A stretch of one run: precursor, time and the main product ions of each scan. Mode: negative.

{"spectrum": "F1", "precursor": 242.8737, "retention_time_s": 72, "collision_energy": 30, "productMz": [242.874,174.957,106.802,167.229,146.963,68.657], "abundance": [100,26,19,17,16,16]}

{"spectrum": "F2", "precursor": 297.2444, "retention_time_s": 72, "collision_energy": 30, "productMz": [297.246,199.847,56.005,193.057,197.222], "abundance": [100,25,23,23,21]}

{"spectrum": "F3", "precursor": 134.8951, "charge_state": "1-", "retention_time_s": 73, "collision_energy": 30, "productMz": [134.895,49.672,101.709], "abundance": [100,5,5]}

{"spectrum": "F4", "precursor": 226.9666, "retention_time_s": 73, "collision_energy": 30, "productMz": [158.979,130.984,188.940], "abundance": [100,79,11]}

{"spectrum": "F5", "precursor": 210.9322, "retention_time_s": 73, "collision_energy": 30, "productMz": [72.570,145.650,51.185,54.010,68.300], "abundance": [100,92,81,81,80]}

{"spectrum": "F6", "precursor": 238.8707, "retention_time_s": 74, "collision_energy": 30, "productMz": [238.870,88.786], "abundance": [100,13]}

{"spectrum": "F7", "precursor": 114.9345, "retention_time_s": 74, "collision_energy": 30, "productMz": [114.935,71.051,82.959], "abundance": [100,7,5]}

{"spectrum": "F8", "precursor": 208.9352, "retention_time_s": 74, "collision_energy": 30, "productMz": [106.405,47.538,124.908,67.255,48.315], "abundance": [100,91,89,80,77]}

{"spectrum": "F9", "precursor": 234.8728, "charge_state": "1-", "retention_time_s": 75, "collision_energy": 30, "productMz": [234.873,84.971,156.896,67.090,145.176], "abundance": [100,3,3,3,2]}

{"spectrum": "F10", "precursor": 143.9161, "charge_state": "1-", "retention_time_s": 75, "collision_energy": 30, "productMz": [99.926,143.915,77.097], "abundance": [100,65,15]}

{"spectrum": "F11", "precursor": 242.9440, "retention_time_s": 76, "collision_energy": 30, "productMz": [174.957,164.212,72.893], "abundance": [100,43,42]}

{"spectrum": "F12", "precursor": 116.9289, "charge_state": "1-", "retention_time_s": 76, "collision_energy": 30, "productMz": [116.929,99.926,73.030], "abundance": [100,2,1]}

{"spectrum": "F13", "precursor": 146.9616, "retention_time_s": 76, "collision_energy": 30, "productMz": [118.967,45.277,128.785,63.100,101.251], "abundance": [100,66,57,54,49]}

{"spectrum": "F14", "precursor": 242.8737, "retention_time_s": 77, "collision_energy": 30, "productMz": [242.873,174.956,88.761,115.964,204.598,179.374], "abundance": [100,43,29,25,23,22]}

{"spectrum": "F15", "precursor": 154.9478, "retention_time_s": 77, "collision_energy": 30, "productMz": [154.948,111.021,74.013,85.018], "abundance": [100,66,21,20]}

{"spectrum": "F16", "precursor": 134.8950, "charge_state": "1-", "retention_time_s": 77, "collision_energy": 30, "productMz": [134.895,122.976,80.971], "abundance": [100,5,5]}

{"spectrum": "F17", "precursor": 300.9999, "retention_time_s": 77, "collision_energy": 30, "productMz": [301.002,271.419,102.349,139.194,185.114,82.391,59.680], "abundance": [100,32,31,31,31,29,28]}

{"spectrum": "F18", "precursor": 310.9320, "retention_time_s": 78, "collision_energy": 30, "productMz": [172.832,93.502,61.617,65.570,89.268], "abundance": [100,92,91,88,87]}

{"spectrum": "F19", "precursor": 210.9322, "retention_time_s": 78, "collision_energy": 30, "productMz": [157.472,52.031,110.546,147.553,137.990,82.646,125.203], "abundance": [100,91,84,80,79,79,76]}

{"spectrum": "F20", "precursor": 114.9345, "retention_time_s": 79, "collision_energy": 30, "productMz": [114.935,49.800,68.335,71.014], "abundance": [100,7,7,6]}

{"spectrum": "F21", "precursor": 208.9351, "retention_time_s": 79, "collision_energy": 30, "productMz": [91.056,89.457,49.038,53.263], "abundance": [100,41,40,37]}

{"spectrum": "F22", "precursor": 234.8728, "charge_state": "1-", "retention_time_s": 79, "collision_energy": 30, "productMz": [234.873,138.771,149.514,63.508,54.945,118.329,91.237], "abundance": [100,14,13,13,13,12,12]}

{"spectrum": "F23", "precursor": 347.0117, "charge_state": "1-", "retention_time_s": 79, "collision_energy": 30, "productMz": [221.843,52.985], "abundance": [100,83]}

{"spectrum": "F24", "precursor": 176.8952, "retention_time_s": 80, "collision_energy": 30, "productMz": [176.896,60.169,53.715,123.796], "abundance": [100,54,47,42]}

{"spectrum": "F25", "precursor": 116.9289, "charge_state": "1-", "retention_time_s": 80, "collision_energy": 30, "productMz": [116.929,99.926,73.030], "abundance": [100,2,1]}

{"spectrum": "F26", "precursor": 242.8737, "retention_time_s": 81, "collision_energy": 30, "productMz": [242.873,174.956,144.944,161.997,134.052], "abundance": [100,23,18,16,15]}

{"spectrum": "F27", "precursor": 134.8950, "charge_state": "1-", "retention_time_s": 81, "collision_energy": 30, "productMz": [134.895,68.110,121.694,89.703,115.702,54.186,100.164], "abundance": [100,5,5,5,5,5,4]}

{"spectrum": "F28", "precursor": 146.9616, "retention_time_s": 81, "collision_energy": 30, "productMz": [118.967,51.852,91.566,58.829,43.533,67.529,66.816,62.964], "abundance": [100,62,51,46,45,44,44,43]}

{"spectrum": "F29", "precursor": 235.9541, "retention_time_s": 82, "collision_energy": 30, "productMz": [150.394,63.511,142.497], "abundance": [100,100,96]}

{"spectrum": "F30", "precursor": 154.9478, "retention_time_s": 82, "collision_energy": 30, "productMz": [111.020,154.948,65.913,61.080], "abundance": [100,85,56,55]}

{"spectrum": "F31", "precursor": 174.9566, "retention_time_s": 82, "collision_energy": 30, "productMz": [146.962,44.998,118.967,130.059,112.049,174.957,44.994,131.841], "abundance": [100,27,11,8,7,5,4,4]}

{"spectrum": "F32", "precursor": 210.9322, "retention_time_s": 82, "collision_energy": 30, "productMz": [110.814,69.362,130.104,72.008], "abundance": [100,98,94,94]}

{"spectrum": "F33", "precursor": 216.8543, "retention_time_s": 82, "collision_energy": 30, "productMz": [199.852,216.855,91.723,94.459,71.222,74.844,71.057,84.518,73.842], "abundance": [100,63,55,47,47,46,46,44,43]}

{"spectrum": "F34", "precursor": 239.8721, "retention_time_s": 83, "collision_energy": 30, "productMz": [239.872,62.763,131.814,55.883,79.504,59.333], "abundance": [100,17,16,14,14,14]}

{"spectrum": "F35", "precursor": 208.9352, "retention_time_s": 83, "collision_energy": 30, "productMz": [91.056,196.303,197.854,49.658], "abundance": [100,38,33,30]}

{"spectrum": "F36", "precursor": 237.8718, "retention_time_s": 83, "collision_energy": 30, "productMz": [237.872,86.958,219.861,148.905], "abundance": [100,17,17,14]}

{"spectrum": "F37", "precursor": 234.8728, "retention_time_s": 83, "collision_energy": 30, "productMz": [234.873,73.712,90.619,61.101], "abundance": [100,18,16,14]}

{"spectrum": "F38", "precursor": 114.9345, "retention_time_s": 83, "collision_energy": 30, "productMz": [114.935,50.146,46.370,112.279,48.556], "abundance": [100,6,6,5,5]}

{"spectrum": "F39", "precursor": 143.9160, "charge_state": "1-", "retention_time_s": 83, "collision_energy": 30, "productMz": [99.926,143.917,139.661,40.773,46.144,69.880], "abundance": [100,23,10,9,9,9]}

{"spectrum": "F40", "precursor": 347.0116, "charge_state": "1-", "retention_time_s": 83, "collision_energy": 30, "productMz": [96.319,311.420,131.886,92.385], "abundance": [100,85,81,78]}

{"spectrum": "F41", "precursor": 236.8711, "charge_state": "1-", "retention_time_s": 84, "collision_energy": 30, "productMz": [236.871,83.094,54.285,104.549,78.712,115.992,116.693], "abundance": [100,18,18,17,17,16,16]}

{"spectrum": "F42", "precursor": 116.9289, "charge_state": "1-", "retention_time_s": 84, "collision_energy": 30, "productMz": [116.929,99.926,73.030], "abundance": [100,2,1]}

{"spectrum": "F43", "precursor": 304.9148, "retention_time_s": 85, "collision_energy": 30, "productMz": [174.957,255.389,92.572,55.300,128.774,56.634,238.395,210.207,136.362], "abundance": [100,36,34,33,33,33,32,31,31]}

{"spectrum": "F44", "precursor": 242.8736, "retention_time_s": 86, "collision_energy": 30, "productMz": [242.871,140.037,174.956,178.398,69.469,99.569,161.572], "abundance": [100,24,21,21,20,20,19]}

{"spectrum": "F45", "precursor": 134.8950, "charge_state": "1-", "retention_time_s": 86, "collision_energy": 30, "productMz": [134.895,98.960], "abundance": [100,1]}

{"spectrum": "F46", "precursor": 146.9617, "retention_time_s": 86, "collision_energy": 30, "productMz": [118.967,43.747,40.113,118.820,66.276,93.073], "abundance": [100,48,43,42,41,38]}

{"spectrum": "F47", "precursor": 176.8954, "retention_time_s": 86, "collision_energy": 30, "productMz": [176.895,53.153,78.709,40.853,93.543,41.892,137.933], "abundance": [100,58,56,55,53,52,51]}

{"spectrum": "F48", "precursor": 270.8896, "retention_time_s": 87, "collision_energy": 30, "productMz": [114.934,270.890,73.001,205.033], "abundance": [100,60,38,35]}

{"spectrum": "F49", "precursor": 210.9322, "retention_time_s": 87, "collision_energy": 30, "productMz": [202.086,53.612,98.415,57.524,110.242,78.693,106.022,79.610,81.725], "abundance": [100,92,87,86,82,80,79,75,73]}

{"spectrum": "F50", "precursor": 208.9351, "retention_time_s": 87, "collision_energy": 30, "productMz": [133.960,194.280,83.183,157.077,84.198,179.446,142.779,50.957,117.505], "abundance": [100,97,93,91,86,86,84,82,81]}

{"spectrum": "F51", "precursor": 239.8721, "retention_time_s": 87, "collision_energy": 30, "productMz": [239.872,63.048,180.804], "abundance": [100,17,15]}

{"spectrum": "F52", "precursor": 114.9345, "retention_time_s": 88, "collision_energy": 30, "productMz": [114.934,88.354], "abundance": [100,6]}

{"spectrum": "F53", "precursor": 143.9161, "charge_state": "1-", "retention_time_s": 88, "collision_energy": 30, "productMz": [99.926,143.917,140.567,70.746], "abundance": [100,22,10,9]}

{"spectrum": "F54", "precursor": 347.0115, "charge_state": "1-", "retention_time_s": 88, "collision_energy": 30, "productMz": [156.467,65.697,71.726], "abundance": [100,99,95]}

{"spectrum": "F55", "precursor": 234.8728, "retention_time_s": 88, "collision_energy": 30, "productMz": [234.873,92.138,70.019,83.065], "abundance": [100,16,15,14]}

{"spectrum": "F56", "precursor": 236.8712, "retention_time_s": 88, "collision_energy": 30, "productMz": [236.871,90.397,161.993,58.976,100.781,168.287], "abundance": [100,23,21,20,20,19]}

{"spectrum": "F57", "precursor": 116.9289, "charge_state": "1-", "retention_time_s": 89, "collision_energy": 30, "productMz": [116.929,99.926,73.030], "abundance": [100,2,1]}

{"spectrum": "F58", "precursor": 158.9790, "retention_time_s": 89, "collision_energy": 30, "productMz": [130.984,102.989,44.998,114.989,158.979,131.985], "abundance": [100,25,9,5,4,4]}

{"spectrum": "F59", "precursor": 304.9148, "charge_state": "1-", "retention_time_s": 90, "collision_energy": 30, "productMz": [174.957,146.961,270.932,54.657,136.759,63.134], "abundance": [100,37,26,25,25,24]}

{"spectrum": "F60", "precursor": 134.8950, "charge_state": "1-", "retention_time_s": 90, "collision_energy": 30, "productMz": [134.895,92.026,107.036], "abundance": [100,2,1]}

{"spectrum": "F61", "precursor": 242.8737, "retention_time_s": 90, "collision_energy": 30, "productMz": [242.875,103.074,102.870,107.004], "abundance": [100,19,18,18]}

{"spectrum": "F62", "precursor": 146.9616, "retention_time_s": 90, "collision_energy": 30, "productMz": [44.998,103.246,108.303,58.727,45.205,83.068,118.967], "abundance": [100,68,64,62,61,61,57]}

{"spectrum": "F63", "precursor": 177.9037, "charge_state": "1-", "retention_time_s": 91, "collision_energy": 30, "productMz": [177.904,44.060,41.953,41.026], "abundance": [100,33,33,32]}

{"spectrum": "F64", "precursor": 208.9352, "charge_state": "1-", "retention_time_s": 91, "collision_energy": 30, "productMz": [68.247,121.031,95.286,151.122,47.546,59.582], "abundance": [100,87,82,80,80,79]}

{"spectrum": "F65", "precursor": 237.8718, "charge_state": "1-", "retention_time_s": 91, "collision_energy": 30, "productMz": [237.872,96.338,102.685,59.096,115.247,179.620,86.810], "abundance": [100,53,43,42,42,41,40]}

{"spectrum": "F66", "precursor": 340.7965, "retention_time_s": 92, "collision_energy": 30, "productMz": [340.797,222.587,52.695,53.463,53.193], "abundance": [100,88,83,82,80]}

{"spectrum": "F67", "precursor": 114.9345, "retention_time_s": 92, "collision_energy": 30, "productMz": [114.935,75.819,52.331,46.739,70.287,55.982,60.728,76.942], "abundance": [100,6,6,5,5,5,5,4]}

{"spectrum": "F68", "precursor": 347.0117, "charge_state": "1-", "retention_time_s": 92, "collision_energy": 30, "productMz": [259.135,115.177,68.365,68.721,131.929], "abundance": [100,98,96,95,95]}

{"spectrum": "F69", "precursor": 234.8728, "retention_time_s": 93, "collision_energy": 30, "productMz": [234.873,116.798,77.817,216.863,146.356,110.818,66.538,52.452], "abundance": [100,14,13,13,12,12,11,11]}

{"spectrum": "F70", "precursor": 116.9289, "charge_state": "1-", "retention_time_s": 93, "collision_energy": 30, "productMz": [116.929,99.926,73.030], "abundance": [100,2,1]}

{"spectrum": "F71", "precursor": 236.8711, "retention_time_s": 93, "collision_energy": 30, "productMz": [236.871,123.291,155.507,112.309,95.725,72.631], "abundance": [100,25,23,22,22,22]}

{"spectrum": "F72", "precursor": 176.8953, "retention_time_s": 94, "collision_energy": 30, "productMz": [176.895,90.655,66.400,60.023], "abundance": [100,49,45,45]}

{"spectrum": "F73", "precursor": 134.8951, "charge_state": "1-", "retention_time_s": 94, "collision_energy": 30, "productMz": [134.895,92.026,57.910,75.009], "abundance": [100,2,1,1]}

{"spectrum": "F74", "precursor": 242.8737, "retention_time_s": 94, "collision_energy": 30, "productMz": [242.873,174.956,90.690,195.895,124.465,132.336,88.147,93.550,104.756,161.372], "abundance": [100,26,16,15,15,15,14,14,13,13]}

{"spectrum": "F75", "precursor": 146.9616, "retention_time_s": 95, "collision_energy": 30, "productMz": [118.967,44.998,102.934,69.953], "abundance": [100,42,38,36]}

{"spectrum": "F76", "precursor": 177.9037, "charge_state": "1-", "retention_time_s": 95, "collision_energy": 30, "productMz": [177.904,58.281,138.685,99.162,97.192], "abundance": [100,41,41,41,39]}

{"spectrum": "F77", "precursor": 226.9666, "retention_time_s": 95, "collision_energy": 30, "productMz": [67.026,182.874,142.172,54.009], "abundance": [100,100,97,96]}

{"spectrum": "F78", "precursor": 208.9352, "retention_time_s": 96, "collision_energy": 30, "productMz": [72.468,47.307,147.582,111.013], "abundance": [100,98,97,93]}

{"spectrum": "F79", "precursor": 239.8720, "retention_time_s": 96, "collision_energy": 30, "productMz": [239.872,58.413,140.465,87.276,130.485,70.736,74.399,51.251,54.945], "abundance": [100,19,18,18,17,16,16,16,15]}

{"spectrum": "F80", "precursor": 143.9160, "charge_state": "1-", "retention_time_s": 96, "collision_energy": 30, "productMz": [99.926,143.917,40.006,53.059,54.050], "abundance": [100,25,10,9,9]}

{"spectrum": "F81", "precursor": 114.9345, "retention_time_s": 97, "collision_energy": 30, "productMz": [114.935,78.014,41.033,109.891], "abundance": [100,11,7,7]}

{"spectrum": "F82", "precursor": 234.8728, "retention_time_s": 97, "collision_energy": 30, "productMz": [234.873,106.066,98.103,83.066], "abundance": [100,15,14,12]}

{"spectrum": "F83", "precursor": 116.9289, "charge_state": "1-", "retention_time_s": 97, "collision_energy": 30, "productMz": [116.929,99.926,73.030], "abundance": [100,2,1]}

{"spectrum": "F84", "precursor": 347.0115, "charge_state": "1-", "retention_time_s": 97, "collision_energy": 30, "productMz": [243.413,92.281,277.834,276.355,90.794,110.301,85.374,182.966,65.122,230.367], "abundance": [100,100,98,97,94,93,92,91,91,90]}

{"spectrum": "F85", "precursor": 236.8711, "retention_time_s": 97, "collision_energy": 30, "productMz": [236.872,63.244,187.329,180.962], "abundance": [100,20,18,17]}

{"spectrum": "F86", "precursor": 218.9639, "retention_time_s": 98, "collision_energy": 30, "productMz": [196.623,70.087,73.396,75.032,183.710,194.676,80.439,117.500], "abundance": [100,85,82,75,75,74,74,73]}

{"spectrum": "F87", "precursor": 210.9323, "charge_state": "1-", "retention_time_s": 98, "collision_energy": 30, "productMz": [88.293,59.854,57.083,85.577,87.525], "abundance": [100,94,94,85,76]}

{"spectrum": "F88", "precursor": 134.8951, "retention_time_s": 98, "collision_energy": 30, "productMz": [134.895,53.048], "abundance": [100,1]}

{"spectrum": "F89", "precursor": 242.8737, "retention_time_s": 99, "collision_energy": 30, "productMz": [242.873,79.586,78.776], "abundance": [100,16,14]}

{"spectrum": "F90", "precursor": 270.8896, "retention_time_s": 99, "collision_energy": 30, "productMz": [114.935,189.100,55.900], "abundance": [100,33,29]}

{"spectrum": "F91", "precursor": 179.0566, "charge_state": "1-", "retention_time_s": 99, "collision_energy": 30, "productMz": [45.369,173.020,179.059,56.110], "abundance": [100,87,85,74]}

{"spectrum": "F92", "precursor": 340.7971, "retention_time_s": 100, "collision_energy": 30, "productMz": [340.798,103.728,70.384,182.779,265.521,74.419,197.358,329.132], "abundance": [100,35,35,35,34,34,33,32]}

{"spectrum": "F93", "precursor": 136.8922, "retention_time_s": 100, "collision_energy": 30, "productMz": [93.035,136.892,70.989], "abundance": [100,60,11]}

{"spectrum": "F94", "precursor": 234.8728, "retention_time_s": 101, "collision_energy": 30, "productMz": [234.873,195.169,216.864,114.665,57.457,207.401,70.188], "abundance": [100,17,16,15,15,15,14]}

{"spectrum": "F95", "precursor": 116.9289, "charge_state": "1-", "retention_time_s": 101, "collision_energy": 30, "productMz": [116.929,99.926,73.030], "abundance": [100,2,1]}

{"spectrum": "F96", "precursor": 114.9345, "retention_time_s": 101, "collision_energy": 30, "productMz": [114.935,85.009,104.067,82.059,55.051,66.909,44.969,59.919,48.994,78.984], "abundance": [100,6,6,6,5,5,5,5,5,5]}

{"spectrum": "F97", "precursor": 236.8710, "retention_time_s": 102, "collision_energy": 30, "productMz": [236.871,50.792,132.576,147.456,106.494], "abundance": [100,21,19,19,19]}

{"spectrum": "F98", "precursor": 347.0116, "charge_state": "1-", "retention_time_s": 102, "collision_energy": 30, "productMz": [108.983,86.597,110.494,61.403,52.434,300.822,51.217,87.225,127.388,213.262], "abundance": [100,88,84,81,80,78,77,76,76,75]}

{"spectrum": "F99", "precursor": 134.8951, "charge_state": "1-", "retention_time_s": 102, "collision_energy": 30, "productMz": [134.895,134.048,135.032,135.046], "abundance": [100,15,6,3]}

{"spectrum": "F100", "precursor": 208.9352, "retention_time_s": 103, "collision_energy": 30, "productMz": [54.150,49.393,118.779,106.657], "abundance": [100,99,98,89]}

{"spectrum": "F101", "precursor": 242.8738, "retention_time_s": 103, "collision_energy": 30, "productMz": [242.874,59.208,127.692,57.867,120.640,115.418], "abundance": [100,19,19,18,18,16]}

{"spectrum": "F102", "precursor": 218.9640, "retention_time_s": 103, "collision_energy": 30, "productMz": [51.916,60.073,138.515,68.798], "abundance": [100,98,84,77]}

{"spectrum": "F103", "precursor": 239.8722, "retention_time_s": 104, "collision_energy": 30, "productMz": [239.871,60.894,63.946], "abundance": [100,14,13]}

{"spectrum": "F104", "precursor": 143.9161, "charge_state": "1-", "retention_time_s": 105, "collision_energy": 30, "productMz": [99.926,143.917,69.874,62.865,131.942,128.218,46.323,69.589], "abundance": [100,36,11,11,10,10,9,9]}

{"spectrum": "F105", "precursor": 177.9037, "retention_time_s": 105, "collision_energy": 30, "productMz": [177.904,93.443,46.721,82.538,60.270,123.408,74.751,99.347], "abundance": [100,26,25,24,24,23,22,21]}

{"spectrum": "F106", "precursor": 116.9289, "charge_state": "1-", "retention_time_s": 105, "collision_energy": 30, "productMz": [116.929,99.926,73.030], "abundance": [100,2,1]}

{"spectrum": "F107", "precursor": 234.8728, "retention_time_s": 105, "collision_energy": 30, "productMz": [234.874,134.041,150.858,139.857], "abundance": [100,14,13,13]}

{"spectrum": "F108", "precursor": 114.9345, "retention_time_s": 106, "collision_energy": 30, "productMz": [114.934,60.813,84.942,54.204,64.230,104.593,86.640,57.343], "abundance": [100,7,7,7,7,6,6,6]}

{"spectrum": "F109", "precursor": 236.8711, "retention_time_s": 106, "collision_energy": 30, "productMz": [236.872,103.514,120.264,64.072,61.526,220.202], "abundance": [100,27,26,26,25,25]}

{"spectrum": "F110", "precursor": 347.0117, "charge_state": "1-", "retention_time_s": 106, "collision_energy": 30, "productMz": [61.596,93.010,217.032], "abundance": [100,90,90]}

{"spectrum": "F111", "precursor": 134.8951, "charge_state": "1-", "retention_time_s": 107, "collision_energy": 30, "productMz": [134.895,92.025,82.910,87.098], "abundance": [100,1,1,1]}

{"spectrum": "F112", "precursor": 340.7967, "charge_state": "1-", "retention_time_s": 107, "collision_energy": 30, "productMz": [340.796,121.180,333.863,117.155,107.307,85.262,207.408,202.273,63.113], "abundance": [100,72,67,65,63,61,60,59,58]}

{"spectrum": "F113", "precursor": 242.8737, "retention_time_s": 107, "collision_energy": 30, "productMz": [242.874,80.156,166.851,66.010,76.766,53.218], "abundance": [100,27,24,21,21,19]}

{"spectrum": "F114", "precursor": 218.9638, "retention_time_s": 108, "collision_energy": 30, "productMz": [63.381,100.656,172.959,153.539,96.056], "abundance": [100,94,91,86,82]}

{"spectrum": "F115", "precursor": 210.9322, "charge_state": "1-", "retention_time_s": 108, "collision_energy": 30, "productMz": [139.985,110.095,82.030,182.965], "abundance": [100,89,80,80]}

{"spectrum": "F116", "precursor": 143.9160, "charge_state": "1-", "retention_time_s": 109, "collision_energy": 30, "productMz": [99.926,143.916,40.643,100.730,45.897], "abundance": [100,28,9,9,8]}

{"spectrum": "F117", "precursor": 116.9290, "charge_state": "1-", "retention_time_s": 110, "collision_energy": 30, "productMz": [116.929,99.926,73.030], "abundance": [100,2,1]}

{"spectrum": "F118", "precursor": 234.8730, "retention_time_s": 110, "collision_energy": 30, "productMz": [234.873,152.196,104.911,53.829,58.713], "abundance": [100,16,16,14,12]}

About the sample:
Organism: Chryseobacterium timonianum
Instrument: Thermo Orbitrap Exploris 120
Method: negative ion mode
Material: sterilized milk culture
Strain: isolate C5
Group: psychrophile
Treatment: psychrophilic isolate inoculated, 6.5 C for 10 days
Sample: chromatography: Reversed phase; ACQUITY UPLC HSS T3 (150 x 2.1mm,1.8um)
Study: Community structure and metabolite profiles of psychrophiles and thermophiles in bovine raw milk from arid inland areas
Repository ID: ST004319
